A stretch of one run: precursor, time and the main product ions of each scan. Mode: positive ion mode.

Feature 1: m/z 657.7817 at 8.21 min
87.048  33, 89.064  62, 108.091  29, 115.079  35, 117.095  87, 133.089  51, 151.092  29, 157.127  37, 175.137  69, 177.115  56, 188.109  28, 233.180  47, 389.249  46, 447.285  41, 551.343  29, 637.411  36, 639.394  28, 651.424  36, 654.422  66, 654.759  100, 655.092  71, 655.429  85

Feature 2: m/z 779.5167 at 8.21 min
99.085  5, 115.079  4, 117.095  10, 157.125  4, 175.136  8, 186.128  3, 233.177  4, 291.217  2, 331.211  2, 389.253  3, 433.242  3, 447.297  4, 491.291  3, 505.332  4, 549.329  3, 563.374  2, 607.366  3, 665.410  4, 723.451  2, 776.496  2, 777.530  2, 779.517  100

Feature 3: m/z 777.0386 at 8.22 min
99.085  27, 108.090  14, 115.080  20, 117.095  100, 157.107  17, 157.127  34, 175.136  57, 186.126  26, 233.178  41, 389.255  35, 433.237  16, 434.245  13, 447.295  27, 491.281  26, 505.335  32, 549.325  17, 563.380  20, 607.362  16, 621.414  17, 665.404  24, 723.450  18, 773.518  19

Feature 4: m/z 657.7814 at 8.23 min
87.047  39, 89.063  43, 99.084  26, 115.079  41, 117.095  100, 133.090  48, 157.127  26, 175.136  41, 177.116  20, 233.179  25, 331.212  23, 389.251  27, 447.293  22, 507.312  23, 551.340  20, 609.378  20, 623.402  22, 654.419  32, 654.762  43, 655.094  36, 655.429  26, 656.074  20

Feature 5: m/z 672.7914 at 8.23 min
87.049  6, 89.064  5, 99.084  5, 115.078  5, 117.095  15, 133.090  11, 157.126  5, 175.136  12, 177.114  7, 233.176  5, 389.251  5, 447.301  5, 505.325  5, 563.379  4, 665.436  4, 669.095  8, 669.442  22, 669.768  10, 669.949  8, 670.096  4, 670.456  100, 670.959  80

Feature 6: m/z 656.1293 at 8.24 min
87.048  33, 89.066  25, 99.085  38, 117.095  91, 133.089  64, 144.082  24, 157.125  29, 175.137  43, 177.116  43, 233.177  47, 389.254  49, 419.258  26, 421.245  26, 433.277  24, 447.293  39, 505.339  44, 563.372  23, 637.412  22, 653.050  24, 653.399  47, 654.088  74, 654.421  100

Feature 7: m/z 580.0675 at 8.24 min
89.065  36, 117.095  93, 175.137  38, 177.119  33, 283.179  26, 299.145  42, 305.157  32, 331.209  41, 363.197  30, 371.242  47, 389.254  100, 421.241  34, 425.264  46, 447.292  72, 454.789  41, 505.335  55, 537.328  49, 563.375  31, 564.381  25, 576.706  45, 577.039  39, 577.391  55

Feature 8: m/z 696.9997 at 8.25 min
87.051  13, 99.085  12, 115.078  24, 117.095  100, 157.107  16, 157.126  22, 175.136  47, 186.125  15, 233.179  37, 313.201  33, 331.212  27, 371.244  14, 389.252  52, 447.295  53, 505.336  51, 563.376  42, 564.383  13, 621.420  33, 622.425  14, 674.441  16, 679.463  31, 693.463  14

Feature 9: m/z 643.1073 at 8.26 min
89.064  49, 103.042  27, 115.080  44, 117.095  70, 133.091  80, 157.128  39, 175.137  68, 177.117  32, 233.178  31, 389.241  27, 477.297  25, 505.319  23, 507.312  28, 537.324  23, 551.338  29, 637.416  29, 639.666  25, 640.084  75, 640.414  88, 640.752  32, 640.916  60, 641.419  100

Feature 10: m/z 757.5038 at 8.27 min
99.084  4, 115.081  3, 117.058  4, 117.095  10, 157.123  4, 175.138  8, 186.127  5, 233.179  6, 313.200  2, 389.218  3, 389.254  6, 447.260  3, 447.296  6, 467.318  2, 505.311  4, 505.332  4, 563.344  6, 621.386  4, 622.400  2, 679.463  3, 737.484  5, 757.503  100

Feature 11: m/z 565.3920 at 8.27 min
115.078  37, 117.097  71, 133.092  41, 157.127  30, 175.135  55, 226.955  33, 233.180  50, 313.201  31, 331.215  59, 371.240  49, 389.255  98, 429.285  47, 447.297  87, 448.303  35, 493.300  32, 498.793  31, 505.339  98, 551.345  33, 562.034  38, 562.335  41, 562.370  53, 563.384  100

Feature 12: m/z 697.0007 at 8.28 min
81.037  17, 99.085  25, 108.090  14, 115.079  18, 117.095  100, 157.126  45, 175.137  83, 186.129  30, 233.179  42, 291.223  16, 313.204  20, 331.213  26, 371.246  16, 389.257  64, 447.294  62, 448.300  20, 505.337  65, 506.344  16, 563.379  34, 621.419  35, 679.470  29, 693.442  18

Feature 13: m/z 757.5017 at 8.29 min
99.086  3, 115.079  3, 117.059  3, 117.095  12, 157.123  4, 175.137  5, 186.128  4, 233.178  5, 331.177  3, 331.216  3, 389.252  6, 438.289  2, 447.266  5, 447.294  6, 505.304  3, 505.336  7, 563.379  4, 621.387  5, 679.431  4, 737.479  3, 738.480  2, 757.504  100

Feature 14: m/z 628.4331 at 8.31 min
87.048  28, 89.063  56, 99.085  42, 115.080  32, 117.095  100, 133.091  43, 157.127  55, 175.137  78, 223.066  37, 233.176  43, 313.197  25, 355.076  37, 389.258  57, 393.216  29, 447.298  36, 505.338  45, 563.382  27, 625.079  31, 625.392  73, 625.746  63, 626.084  51, 626.407  46

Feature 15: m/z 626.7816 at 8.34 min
87.048  47, 99.084  30, 115.081  42, 117.096  61, 133.090  53, 144.083  27, 175.136  48, 177.116  36, 233.178  26, 313.199  26, 355.070  29, 389.255  63, 393.216  27, 447.295  59, 469.291  25, 505.338  58, 527.338  29, 563.378  31, 567.336  24, 624.038  28, 624.734  63, 625.076  100

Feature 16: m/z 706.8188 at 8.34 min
87.048  32, 89.065  44, 99.084  52, 115.080  44, 117.096  100, 133.090  74, 157.126  51, 166.094  53, 175.136  57, 177.113  45, 186.126  26, 349.182  33, 389.250  27, 447.293  29, 579.373  28, 637.412  34, 639.393  34, 648.774  33, 683.424  33, 703.456  53, 703.792  40, 704.467  30

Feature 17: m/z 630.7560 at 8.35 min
89.063  9, 115.080  9, 117.097  24, 133.090  13, 175.136  13, 223.069  9, 233.177  10, 313.201  8, 355.076  11, 389.251  28, 393.217  11, 433.272  8, 440.277  9, 447.297  24, 469.291  8, 498.815  8, 505.339  17, 527.332  8, 563.373  17, 621.417  9, 625.384  15, 630.753  100

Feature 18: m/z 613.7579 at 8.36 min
87.050  50, 99.084  42, 115.080  41, 117.095  100, 133.090  91, 175.137  63, 177.115  51, 233.177  31, 331.210  28, 349.185  40, 389.253  64, 407.225  33, 418.265  35, 447.288  84, 477.303  27, 505.338  71, 523.309  29, 563.376  42, 610.395  40, 610.730  47, 611.066  71, 611.388  61

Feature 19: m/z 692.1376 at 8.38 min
87.049  29, 89.064  22, 99.085  32, 115.079  34, 117.095  100, 133.091  34, 157.125  30, 175.137  60, 177.117  18, 233.179  28, 371.242  21, 389.254  53, 447.292  46, 505.334  37, 563.379  33, 621.417  35, 667.418  18, 679.462  21, 688.438  20, 688.779  37, 689.117  48, 689.452  34

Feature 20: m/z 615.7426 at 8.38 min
89.065  5, 99.083  4, 117.094  6, 133.090  7, 157.123  5, 175.136  10, 177.115  5, 233.180  4, 313.202  7, 331.209  7, 349.186  5, 389.251  10, 407.229  5, 433.279  4, 447.296  11, 476.295  4, 505.336  11, 563.374  7, 581.349  6, 612.411  7, 612.913  4, 615.739  100

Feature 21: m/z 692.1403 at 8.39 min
87.048  27, 89.063  33, 99.085  26, 115.079  52, 117.095  100, 133.090  49, 157.127  36, 175.136  67, 177.116  29, 233.179  39, 313.201  25, 331.210  26, 389.252  25, 447.294  54, 505.336  52, 563.379  33, 621.421  30, 667.424  24, 679.461  24, 688.782  34, 689.118  44, 689.450  31

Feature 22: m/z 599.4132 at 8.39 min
87.049  24, 99.084  52, 117.096  67, 175.138  44, 313.205  29, 331.214  36, 371.250  41, 380.255  25, 389.253  49, 396.243  36, 447.296  100, 479.285  24, 483.308  29, 505.335  41, 512.329  29, 521.343  24, 563.377  44, 595.366  64, 596.056  47, 596.389  50, 597.400  24, 599.407  25

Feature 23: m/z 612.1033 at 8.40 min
87.051  30, 99.085  29, 117.095  69, 133.090  43, 166.094  22, 175.137  89, 313.198  22, 331.214  37, 349.186  39, 360.218  22, 389.246  79, 445.285  23, 447.289  67, 505.335  100, 523.302  24, 534.336  23, 563.379  43, 581.353  31, 609.026  36, 609.370  42, 610.065  90, 610.396  96

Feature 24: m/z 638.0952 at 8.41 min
87.049  47, 103.042  19, 115.080  37, 117.096  100, 133.090  55, 157.126  21, 175.137  49, 177.119  25, 233.182  21, 313.205  23, 389.251  31, 447.296  52, 495.276  23, 505.333  30, 549.342  21, 563.377  31, 611.370  21, 615.414  50, 615.735  42, 634.723  27, 635.149  44, 635.438  42

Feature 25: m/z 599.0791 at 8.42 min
87.048  44, 101.101  25, 115.079  36, 117.096  100, 133.091  49, 157.108  27, 157.126  31, 175.138  77, 233.178  27, 331.213  40, 371.245  44, 389.255  68, 447.293  78, 448.301  26, 505.333  62, 506.333  31, 537.324  30, 563.381  65, 595.368  36, 596.066  31, 596.389  82, 596.724  35

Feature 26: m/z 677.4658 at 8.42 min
87.048  30, 89.064  34, 99.083  45, 115.080  44, 117.096  74, 133.089  100, 175.137  69, 177.115  53, 233.180  37, 319.176  28, 377.217  33, 389.251  30, 405.247  32, 479.286  26, 609.382  26, 651.434  26, 653.408  29, 667.425  28, 674.109  65, 674.445  98, 674.782  39, 675.103  44

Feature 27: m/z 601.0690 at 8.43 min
99.084  4, 117.095  10, 133.091  10, 173.103  5, 175.137  11, 177.116  6, 305.157  5, 363.205  5, 371.241  4, 387.241  5, 389.254  17, 396.245  8, 421.242  6, 425.264  7, 447.295  12, 454.289  7, 505.336  9, 512.328  5, 563.380  9, 595.370  6, 599.399  5, 601.065  100

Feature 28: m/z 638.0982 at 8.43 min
87.047  59, 108.091  28, 117.094  100, 133.090  42, 175.136  87, 233.183  50, 331.211  37, 389.255  81, 437.241  33, 447.296  84, 505.331  67, 563.380  35, 611.359  32, 615.402  56, 615.743  39, 616.078  50, 621.421  37, 634.706  27, 634.751  28, 635.148  29, 635.417  65, 636.416  28

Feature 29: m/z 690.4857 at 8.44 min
87.049  21, 99.084  46, 115.079  38, 117.094  58, 133.089  34, 157.126  26, 175.136  58, 177.119  22, 233.178  28, 255.160  21, 377.218  19, 389.252  27, 447.294  28, 505.337  31, 563.381  18, 651.432  17, 681.438  17, 687.079  23, 687.413  28, 688.109  100, 688.445  87, 688.780  80

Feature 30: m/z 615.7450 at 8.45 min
89.065  6, 117.095  19, 133.088  6, 157.124  5, 175.135  11, 233.178  7, 313.200  6, 331.215  10, 349.187  12, 371.242  5, 389.249  18, 389.740  5, 447.289  18, 465.266  5, 476.292  7, 505.336  10, 563.376  5, 581.357  7, 612.417  10, 612.913  6, 613.401  10, 615.742  100

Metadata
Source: Mus musculus
Mass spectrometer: impact
Material: feces
Health: Chagas disease (infected)
Infection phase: post
Latitude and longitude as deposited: 32.84 N, 117.26 W
Time: day 24 post-infection
Treatment: Trypanosoma cruzi infection (CL+Luc)
Extract: 50% methanol
Method: LC-MS C18 positive ESI, maXis Impact
Tags: Chagas, fecal, Trypanosoma cruzi
